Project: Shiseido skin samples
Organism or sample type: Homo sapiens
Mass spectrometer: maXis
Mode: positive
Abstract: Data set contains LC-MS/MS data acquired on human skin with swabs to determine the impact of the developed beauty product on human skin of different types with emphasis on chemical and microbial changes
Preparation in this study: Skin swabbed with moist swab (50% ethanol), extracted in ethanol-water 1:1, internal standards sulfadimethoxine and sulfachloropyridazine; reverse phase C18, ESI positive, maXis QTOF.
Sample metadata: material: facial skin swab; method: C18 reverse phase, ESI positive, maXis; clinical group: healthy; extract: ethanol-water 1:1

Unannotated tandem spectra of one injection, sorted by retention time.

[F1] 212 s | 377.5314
89.058 -> I=35
126.042 -> I=21
131.062 -> I=23
133.086 -> I=67
152.062 -> I=34
166.089 -> I=35
174.070 -> I=33
177.111 -> I=44
189.041 -> I=27
196.085 -> I=46
209.047 -> I=23
232.127 -> I=32
233.070 -> I=100
234.071 -> I=23
249.117 -> I=21
251.081 -> I=76
262.126 -> I=56
284.154 -> I=25
303.119 -> I=24
322.135 -> I=20
344.669 -> I=20
350.183 -> I=39
359.180 -> I=25
371.873 -> I=40

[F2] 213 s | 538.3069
87.086 -> I=11
89.059 -> I=56
107.065 -> I=9
124.081 -> I=12
133.085 -> I=100
155.096 -> I=14
175.099 -> I=10
176.097 -> I=9
177.111 -> I=90
178.114 -> I=10
193.106 -> I=10
221.138 -> I=25
243.142 -> I=11
283.173 -> I=25
298.897 -> I=9
333.819 -> I=10
351.210 -> I=16
367.376 -> I=9
375.825 -> I=9
427.267 -> I=9
430.354 -> I=12
453.887 -> I=9
471.295 -> I=9
479.416 -> I=10
498.805 -> I=9
507.489 -> I=9
523.926 -> I=15
535.283 -> I=10

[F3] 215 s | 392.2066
89.060 -> I=68
111.069 -> I=9
124.082 -> I=12
131.075 -> I=7
132.072 -> I=7
133.086 -> I=95
142.087 -> I=8
177.112 -> I=100
199.128 -> I=9
219.122 -> I=12
221.137 -> I=10
237.109 -> I=8
251.081 -> I=12
265.170 -> I=14
283.169 -> I=22
301.837 -> I=8
320.877 -> I=7
324.885 -> I=7
327.193 -> I=15
354.889 -> I=8
361.179 -> I=9
371.226 -> I=10
386.883 -> I=10
387.893 -> I=8

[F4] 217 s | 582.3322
89.057 -> I=29
107.071 -> I=25
117.094 -> I=9
131.069 -> I=9
133.085 -> I=100
175.093 -> I=17
177.112 -> I=52
195.122 -> I=11
221.143 -> I=30
222.139 -> I=11
233.066 -> I=16
243.148 -> I=12
283.178 -> I=11
326.819 -> I=12
371.227 -> I=21
415.256 -> I=11
443.281 -> I=9
457.849 -> I=13
476.804 -> I=10
485.336 -> I=11
503.311 -> I=9
547.830 -> I=8
555.818 -> I=10
560.341 -> I=9
571.051 -> I=10
571.242 -> I=9
575.988 -> I=12
582.325 -> I=11

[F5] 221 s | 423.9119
80.053 -> I=9
87.041 -> I=15
89.057 -> I=48
90.060 -> I=14
91.072 -> I=9
117.095 -> I=16
133.085 -> I=100
134.090 -> I=10
159.099 -> I=7
166.092 -> I=9
175.095 -> I=7
177.111 -> I=74
177.135 -> I=9
179.118 -> I=7
193.106 -> I=7
208.128 -> I=9
215.018 -> I=8
222.139 -> I=7
254.869 -> I=7
265.166 -> I=12
272.900 -> I=13
283.178 -> I=21
303.070 -> I=8
327.198 -> I=21
393.197 -> I=12
405.853 -> I=8
411.849 -> I=7
414.191 -> I=9

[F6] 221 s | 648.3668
89.058 -> I=29
117.091 -> I=21
118.091 -> I=9
131.069 -> I=7
133.083 -> I=63
134.093 -> I=12
146.098 -> I=8
155.098 -> I=7
161.115 -> I=6
168.106 -> I=7
175.096 -> I=12
177.110 -> I=100
178.113 -> I=11
203.127 -> I=14
221.139 -> I=24
239.157 -> I=8
243.149 -> I=12
265.166 -> I=19
266.165 -> I=8
283.174 -> I=19
371.222 -> I=10
397.245 -> I=8
416.257 -> I=8
525.432 -> I=7
591.368 -> I=7
626.378 -> I=7
646.359 -> I=9
648.363 -> I=50

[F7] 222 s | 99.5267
80.991 -> I=69
88.023 -> I=100
97.007 -> I=55

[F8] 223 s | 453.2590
87.044 -> I=4
89.059 -> I=43
90.064 -> I=8
124.079 -> I=11
131.070 -> I=8
133.084 -> I=100
133.119 -> I=5
134.092 -> I=6
144.078 -> I=6
155.097 -> I=17
175.099 -> I=4
177.111 -> I=66
188.111 -> I=5
199.125 -> I=6
221.140 -> I=18
237.132 -> I=4
239.148 -> I=8
243.155 -> I=4
265.172 -> I=7
279.824 -> I=5
283.173 -> I=13
309.192 -> I=5
327.213 -> I=5
375.197 -> I=4
394.216 -> I=6
437.236 -> I=4
447.255 -> I=5
451.272 -> I=6

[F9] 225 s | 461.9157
89.058 -> I=100
90.062 -> I=24
102.066 -> I=22
113.060 -> I=18
131.067 -> I=20
133.086 -> I=89
134.093 -> I=15
139.074 -> I=14
142.092 -> I=15
155.066 -> I=13
157.083 -> I=14
175.094 -> I=15
177.112 -> I=91
195.117 -> I=14
202.097 -> I=15
273.107 -> I=14
283.174 -> I=16
286.827 -> I=18
296.817 -> I=14
312.803 -> I=16
327.195 -> I=18
330.043 -> I=15
339.880 -> I=19
367.232 -> I=17
383.054 -> I=14
392.818 -> I=15
398.881 -> I=15
446.864 -> I=16

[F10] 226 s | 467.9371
89.058 -> I=41
133.085 -> I=100
134.090 -> I=23
146.094 -> I=23
151.041 -> I=19
177.112 -> I=63
210.113 -> I=31
227.905 -> I=30
236.107 -> I=25
249.897 -> I=24
265.143 -> I=19
283.174 -> I=32
309.186 -> I=25
325.154 -> I=23
327.193 -> I=20
340.889 -> I=21
349.185 -> I=21
356.336 -> I=32
376.206 -> I=26
376.848 -> I=32
406.903 -> I=20
412.843 -> I=20
421.909 -> I=32
422.965 -> I=20
428.846 -> I=25
446.852 -> I=20
448.876 -> I=29
464.872 -> I=45

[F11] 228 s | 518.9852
89.057 -> I=51
133.086 -> I=100
144.072 -> I=12
149.040 -> I=10
166.089 -> I=27
176.080 -> I=14
177.113 -> I=75
200.098 -> I=12
210.123 -> I=29
221.140 -> I=25
232.130 -> I=22
233.073 -> I=11
243.149 -> I=11
265.171 -> I=22
277.096 -> I=15
283.171 -> I=19
303.115 -> I=16
319.947 -> I=13
327.197 -> I=11
327.378 -> I=13
349.187 -> I=11
393.215 -> I=13
498.489 -> I=22
498.996 -> I=18
499.988 -> I=10
503.920 -> I=17
507.494 -> I=32
510.059 -> I=11

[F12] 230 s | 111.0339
84.106 -> I=4
88.022 -> I=100
97.008 -> I=26
97.031 -> I=30
98.861 -> I=3

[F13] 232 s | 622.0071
89.058 -> I=49
131.051 -> I=51
186.971 -> I=46
195.122 -> I=63
202.109 -> I=45
212.954 -> I=41
229.916 -> I=43
241.948 -> I=43
283.165 -> I=43
290.926 -> I=42
322.876 -> I=74
327.960 -> I=50
356.131 -> I=45
373.971 -> I=46
390.113 -> I=57
393.976 -> I=44
417.125 -> I=55
437.979 -> I=44
477.977 -> I=97
512.549 -> I=52
513.785 -> I=76
519.108 -> I=65
521.100 -> I=77
540.007 -> I=100
566.834 -> I=51
585.776 -> I=44
595.782 -> I=43
596.676 -> I=60

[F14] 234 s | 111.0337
79.019 -> I=26
87.001 -> I=19
88.023 -> I=100
109.034 -> I=26

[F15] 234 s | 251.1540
107.100 -> I=32
150.184 -> I=6
158.961 -> I=33
191.056 -> I=30
198.932 -> I=36
209.951 -> I=21
216.930 -> I=32
230.933 -> I=26
233.148 -> I=13
234.949 -> I=100
235.083 -> I=24

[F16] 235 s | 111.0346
80.017 -> I=58
88.021 -> I=66
96.009 -> I=100
97.029 -> I=74
100.027 -> I=51
105.014 -> I=53

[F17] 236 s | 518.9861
80.058 -> I=29
89.059 -> I=36
133.082 -> I=45
151.111 -> I=20
213.031 -> I=23
251.073 -> I=25
307.125 -> I=25
315.127 -> I=27
316.849 -> I=20
349.017 -> I=20
350.161 -> I=24
359.180 -> I=30
368.228 -> I=31
371.077 -> I=28
388.855 -> I=23
428.871 -> I=22
433.942 -> I=42
439.847 -> I=27
451.486 -> I=26
481.415 -> I=41
494.262 -> I=24
498.487 -> I=75
501.128 -> I=25
504.387 -> I=21
507.495 -> I=100
508.000 -> I=52
509.227 -> I=21
510.002 -> I=25

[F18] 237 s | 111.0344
87.004 -> I=63
87.976 -> I=45
88.022 -> I=100
88.047 -> I=20
97.028 -> I=87
98.945 -> I=44
99.013 -> I=52
101.086 -> I=12
108.957 -> I=70

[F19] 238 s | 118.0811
91.052 -> I=100
100.024 -> I=84

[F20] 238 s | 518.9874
113.058 -> I=19
175.092 -> I=43
231.131 -> I=17
286.889 -> I=31
290.865 -> I=18
302.873 -> I=21
303.171 -> I=21
320.916 -> I=20
331.212 -> I=16
331.866 -> I=25
372.807 -> I=18
377.936 -> I=16
390.829 -> I=22
402.146 -> I=17
439.340 -> I=19
465.460 -> I=30
473.252 -> I=16
473.280 -> I=21
480.495 -> I=17
494.484 -> I=27
498.488 -> I=100
498.657 -> I=20
499.000 -> I=22
499.485 -> I=22
507.503 -> I=79
516.324 -> I=22
516.503 -> I=28
516.994 -> I=27

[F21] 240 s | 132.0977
86.106 -> I=41
94.937 -> I=34
132.098 -> I=100

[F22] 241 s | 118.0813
104.921 -> I=3
109.674 -> I=3
118.085 -> I=100

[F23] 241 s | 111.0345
75.707 -> I=7
79.517 -> I=47
90.524 -> I=28
97.026 -> I=7
99.529 -> I=100
101.997 -> I=19

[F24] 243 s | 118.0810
116.928 -> I=17
118.034 -> I=37
118.083 -> I=100

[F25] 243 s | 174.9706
123.081 -> I=61
130.031 -> I=24
155.976 -> I=44
156.965 -> I=100

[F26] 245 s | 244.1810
78.081 -> I=3
95.085 -> I=17
163.144 -> I=26
175.091 -> I=15
180.167 -> I=13
189.229 -> I=3
209.164 -> I=11
222.048 -> I=13
226.180 -> I=100
227.177 -> I=13

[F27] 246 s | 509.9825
87.045 -> I=49
89.058 -> I=28
133.086 -> I=100
143.128 -> I=37
157.085 -> I=27
161.044 -> I=31
177.113 -> I=65
193.121 -> I=34
233.072 -> I=26
235.109 -> I=26
239.147 -> I=27
243.017 -> I=28
253.080 -> I=30
262.124 -> I=31
283.174 -> I=30
283.195 -> I=36
299.086 -> I=28
305.188 -> I=32
334.804 -> I=28
405.984 -> I=42
432.936 -> I=30
464.832 -> I=38
469.240 -> I=31
475.250 -> I=38
483.880 -> I=33
489.792 -> I=28
498.500 -> I=95
507.511 -> I=69

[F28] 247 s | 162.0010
106.967 -> I=55
116.973 -> I=61
133.979 -> I=61
138.987 -> I=100
144.066 -> I=64

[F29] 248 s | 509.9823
87.038 -> I=22
101.058 -> I=22
119.048 -> I=19
127.073 -> I=25
225.012 -> I=20
247.095 -> I=20
249.108 -> I=29
264.147 -> I=27
299.149 -> I=21
331.350 -> I=22
335.108 -> I=26
349.899 -> I=21
361.357 -> I=20
366.054 -> I=27
377.466 -> I=20
380.806 -> I=20
387.849 -> I=22
405.291 -> I=20
408.164 -> I=18
413.246 -> I=20
413.925 -> I=20
415.758 -> I=22
445.882 -> I=28
467.264 -> I=22
498.498 -> I=54
502.814 -> I=27
507.498 -> I=100
507.990 -> I=22

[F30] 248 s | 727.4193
140.072 -> I=82
249.168 -> I=66
269.152 -> I=62
276.081 -> I=61
284.083 -> I=72
331.898 -> I=73
359.020 -> I=77
374.354 -> I=85
388.897 -> I=74
423.000 -> I=74
423.437 -> I=69
434.084 -> I=79
451.448 -> I=87
492.151 -> I=75
497.843 -> I=66
507.116 -> I=100
547.167 -> I=69
558.257 -> I=70
574.685 -> I=75
585.301 -> I=64
605.059 -> I=75
654.050 -> I=61
669.262 -> I=62
673.928 -> I=61
716.740 -> I=70
720.173 -> I=83
721.011 -> I=90
723.511 -> I=74

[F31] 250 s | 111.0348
79.016 -> I=100
87.004 -> I=57
97.027 -> I=74
99.012 -> I=83

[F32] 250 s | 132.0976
86.095 -> I=100
132.098 -> I=96

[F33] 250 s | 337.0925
85.043 -> I=13
142.051 -> I=13
156.884 -> I=11
165.086 -> I=56
215.020 -> I=86
224.041 -> I=47
239.181 -> I=40
243.900 -> I=60
274.046 -> I=45
275.113 -> I=42
275.171 -> I=100
293.060 -> I=36
295.105 -> I=49
297.016 -> I=30
302.974 -> I=35
319.299 -> I=45
329.992 -> I=50
335.128 -> I=36
335.184 -> I=38
335.214 -> I=35

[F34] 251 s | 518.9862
137.067 -> I=30
175.100 -> I=24
191.132 -> I=28
213.047 -> I=20
234.067 -> I=22
234.089 -> I=36
244.110 -> I=26
247.084 -> I=24
284.144 -> I=32
315.114 -> I=22
340.054 -> I=22
352.141 -> I=24
355.862 -> I=25
381.953 -> I=23
384.349 -> I=28
395.036 -> I=21
409.342 -> I=20
419.252 -> I=28
435.826 -> I=27
489.793 -> I=23
493.257 -> I=39
498.484 -> I=79
498.989 -> I=26
504.028 -> I=24
507.496 -> I=100
507.996 -> I=39
510.748 -> I=31
516.949 -> I=21

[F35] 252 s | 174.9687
139.965 -> I=54
156.966 -> I=100
161.892 -> I=15

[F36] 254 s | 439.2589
103.072 -> I=76
104.079 -> I=100
133.091 -> I=47
147.099 -> I=62
164.153 -> I=37
173.107 -> I=48
175.113 -> I=51
195.120 -> I=36
209.137 -> I=47
221.139 -> I=37
237.143 -> I=74
242.056 -> I=62
249.164 -> I=46
255.066 -> I=42
265.139 -> I=41
272.053 -> I=60
283.197 -> I=80
297.184 -> I=91
301.161 -> I=43
317.148 -> I=50
322.888 -> I=62
341.887 -> I=47
349.924 -> I=59
374.836 -> I=38
391.984 -> I=42
399.264 -> I=43
403.147 -> I=42
404.242 -> I=47

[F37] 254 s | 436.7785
103.074 -> I=100
117.090 -> I=73
133.085 -> I=75
161.115 -> I=24
167.065 -> I=25
177.115 -> I=34
202.108 -> I=27
209.134 -> I=40
246.142 -> I=30
263.884 -> I=39
269.137 -> I=22
293.349 -> I=32
297.194 -> I=22
323.211 -> I=37
329.078 -> I=29
329.176 -> I=33
329.881 -> I=30
335.897 -> I=39
341.226 -> I=37
342.822 -> I=23
373.156 -> I=22
391.192 -> I=30
408.847 -> I=31
411.022 -> I=22
420.849 -> I=32
435.159 -> I=58
435.233 -> I=56
435.275 -> I=65

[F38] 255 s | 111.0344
74.927 -> I=42
79.017 -> I=99
88.020 -> I=100
92.024 -> I=21
99.919 -> I=19

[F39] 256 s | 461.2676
89.058 -> I=26
103.075 -> I=100
105.074 -> I=19
117.090 -> I=32
147.092 -> I=15
148.113 -> I=25
161.112 -> I=18
162.104 -> I=22
173.096 -> I=21
177.109 -> I=15
191.143 -> I=15
203.059 -> I=20
205.154 -> I=18
224.132 -> I=18
249.164 -> I=14
250.303 -> I=18
275.140 -> I=17
275.192 -> I=15
292.820 -> I=16
315.820 -> I=21
324.922 -> I=18
358.900 -> I=22
372.956 -> I=18
377.224 -> I=16
405.858 -> I=23
416.275 -> I=23
434.797 -> I=15
459.249 -> I=37

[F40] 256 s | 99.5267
88.021 -> I=100
90.524 -> I=13

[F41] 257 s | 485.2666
103.079 -> I=100
105.083 -> I=38
131.105 -> I=45
133.088 -> I=66
161.115 -> I=33
164.115 -> I=36
177.116 -> I=39
193.144 -> I=31
227.131 -> I=45
231.140 -> I=43
243.029 -> I=33
253.163 -> I=47
288.174 -> I=39
320.085 -> I=44
366.774 -> I=39
368.904 -> I=43
381.146 -> I=38
398.880 -> I=37
410.852 -> I=41
427.807 -> I=33
438.898 -> I=31
451.241 -> I=35
459.305 -> I=37
464.869 -> I=66
466.833 -> I=32
482.798 -> I=78
483.227 -> I=34
483.272 -> I=57

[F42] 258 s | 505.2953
89.058 -> I=48
103.075 -> I=100
118.091 -> I=27
125.079 -> I=18
129.093 -> I=18
147.097 -> I=40
161.125 -> I=30
165.100 -> I=22
177.110 -> I=46
191.126 -> I=22
195.104 -> I=23
199.096 -> I=18
202.122 -> I=21
205.142 -> I=37
224.116 -> I=22
239.151 -> I=32
244.157 -> I=20
255.924 -> I=24
275.161 -> I=20
338.886 -> I=18
346.279 -> I=19
379.882 -> I=28
385.246 -> I=18
387.384 -> I=18
429.969 -> I=25
462.023 -> I=21
485.589 -> I=18
505.288 -> I=47

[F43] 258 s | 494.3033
89.067 -> I=30
99.986 -> I=27
103.075 -> I=50
112.992 -> I=35
117.096 -> I=25
131.105 -> I=26
133.089 -> I=43
147.097 -> I=34
162.066 -> I=43
190.120 -> I=30
191.123 -> I=45
224.136 -> I=27
227.066 -> I=27
270.998 -> I=25
330.096 -> I=28
336.175 -> I=26
355.333 -> I=27
371.847 -> I=25
398.256 -> I=25
398.857 -> I=32
399.960 -> I=24
447.257 -> I=25
452.315 -> I=31
466.830 -> I=26
474.301 -> I=25
486.312 -> I=30
492.292 -> I=100
492.783 -> I=83

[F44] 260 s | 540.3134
89.057 -> I=72
90.067 -> I=30
103.072 -> I=100
117.088 -> I=26
127.090 -> I=25
133.087 -> I=38
135.087 -> I=24
143.111 -> I=27
147.103 -> I=75
148.105 -> I=49
161.117 -> I=40
191.129 -> I=53
205.150 -> I=23
217.125 -> I=30
221.134 -> I=22
249.147 -> I=22
268.160 -> I=28
297.193 -> I=47
315.837 -> I=30
320.175 -> I=21
327.199 -> I=29
333.063 -> I=27
359.840 -> I=25
374.833 -> I=32
462.772 -> I=26
536.821 -> I=28
537.322 -> I=30
538.331 -> I=27

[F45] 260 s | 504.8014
89.059 -> I=65
103.073 -> I=61
129.091 -> I=69
130.999 -> I=66
133.089 -> I=96
147.081 -> I=82
179.132 -> I=64
233.149 -> I=84
241.138 -> I=55
245.134 -> I=60
250.183 -> I=57
267.153 -> I=68
286.108 -> I=57
313.371 -> I=96
329.156 -> I=81
333.174 -> I=72
387.226 -> I=87
391.339 -> I=97
392.831 -> I=54
443.040 -> I=87
452.329 -> I=72
462.915 -> I=89
478.266 -> I=100
486.249 -> I=59
488.575 -> I=76
492.938 -> I=77
495.807 -> I=71
498.514 -> I=82

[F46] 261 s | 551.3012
103.074 -> I=65
117.088 -> I=59
147.099 -> I=100
158.097 -> I=36
161.057 -> I=32
162.105 -> I=38
165.088 -> I=30
165.113 -> I=30
235.157 -> I=29
261.149 -> I=57
265.168 -> I=35
301.171 -> I=33
310.169 -> I=29
329.287 -> I=34
337.186 -> I=31
352.174 -> I=32
353.101 -> I=27
417.112 -> I=36
422.519 -> I=36
428.836 -> I=40
429.811 -> I=34
432.771 -> I=40
479.267 -> I=34
492.393 -> I=33
548.324 -> I=26
548.835 -> I=64
549.310 -> I=49
549.362 -> I=43

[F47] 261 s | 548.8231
87.058 -> I=17
89.057 -> I=18
90.065 -> I=23
103.073 -> I=100
117.088 -> I=27
121.084 -> I=18
133.085 -> I=20
148.103 -> I=16
158.092 -> I=21
162.139 -> I=19
175.091 -> I=16
261.090 -> I=20
284.190 -> I=17
309.189 -> I=21
333.197 -> I=17
341.210 -> I=21
359.139 -> I=20
359.205 -> I=31
367.238 -> I=26
375.008 -> I=22
413.275 -> I=17
416.329 -> I=18
421.240 -> I=21
492.278 -> I=16
509.468 -> I=19
526.991 -> I=21
539.478 -> I=16
546.218 -> I=16

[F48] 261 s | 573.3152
89.058 -> I=43
93.076 -> I=22
103.075 -> I=100
117.089 -> I=28
133.083 -> I=26
161.119 -> I=22
177.113 -> I=48
239.145 -> I=21
253.155 -> I=22
267.185 -> I=20
287.132 -> I=19
347.211 -> I=21
393.198 -> I=24
401.361 -> I=27
403.027 -> I=21
429.848 -> I=20
448.160 -> I=24
449.814 -> I=20
458.209 -> I=19
460.771 -> I=20
466.244 -> I=20
541.003 -> I=19
570.330 -> I=51
570.804 -> I=26
570.856 -> I=85
570.925 -> I=27
571.341 -> I=26
571.377 -> I=28

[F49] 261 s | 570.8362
89.058 -> I=35
103.076 -> I=98
109.107 -> I=17
117.089 -> I=47
131.085 -> I=17
132.098 -> I=18
133.083 -> I=48
147.101 -> I=100
153.053 -> I=24
165.113 -> I=29
173.101 -> I=18
177.116 -> I=45
199.069 -> I=19
205.146 -> I=20
235.136 -> I=21
237.131 -> I=18
254.142 -> I=26
295.061 -> I=27
323.849 -> I=22
332.171 -> I=19
356.222 -> I=17
388.170 -> I=21
391.222 -> I=21
399.384 -> I=17
418.328 -> I=19
479.246 -> I=18
502.923 -> I=18
568.380 -> I=27

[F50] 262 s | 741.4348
103.074 -> I=100
133.083 -> I=58
246.022 -> I=40
278.206 -> I=39
279.178 -> I=38
287.094 -> I=47
313.153 -> I=41
314.081 -> I=42
356.025 -> I=43
391.104 -> I=45
398.122 -> I=48
411.327 -> I=47
421.811 -> I=49
459.410 -> I=39
505.664 -> I=85
542.306 -> I=41
549.280 -> I=37
554.183 -> I=39
560.437 -> I=75
598.841 -> I=55
628.845 -> I=39
634.771 -> I=55
638.072 -> I=37
644.791 -> I=42
647.192 -> I=38
705.741 -> I=46
716.256 -> I=50
739.308 -> I=49

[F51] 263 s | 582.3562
103.074 -> I=99
117.091 -> I=59
133.086 -> I=49
147.102 -> I=100
161.119 -> I=23
173.107 -> I=23
177.115 -> I=50
192.129 -> I=19
196.150 -> I=31
209.141 -> I=20
221.136 -> I=34
223.157 -> I=35
235.152 -> I=19
237.154 -> I=25
239.139 -> I=21
253.161 -> I=23
265.160 -> I=19
266.171 -> I=22
316.188 -> I=19
323.852 -> I=19
324.103 -> I=21
341.157 -> I=26
385.240 -> I=20
506.438 -> I=20
511.310 -> I=22
540.755 -> I=19
556.856 -> I=24
580.349 -> I=91
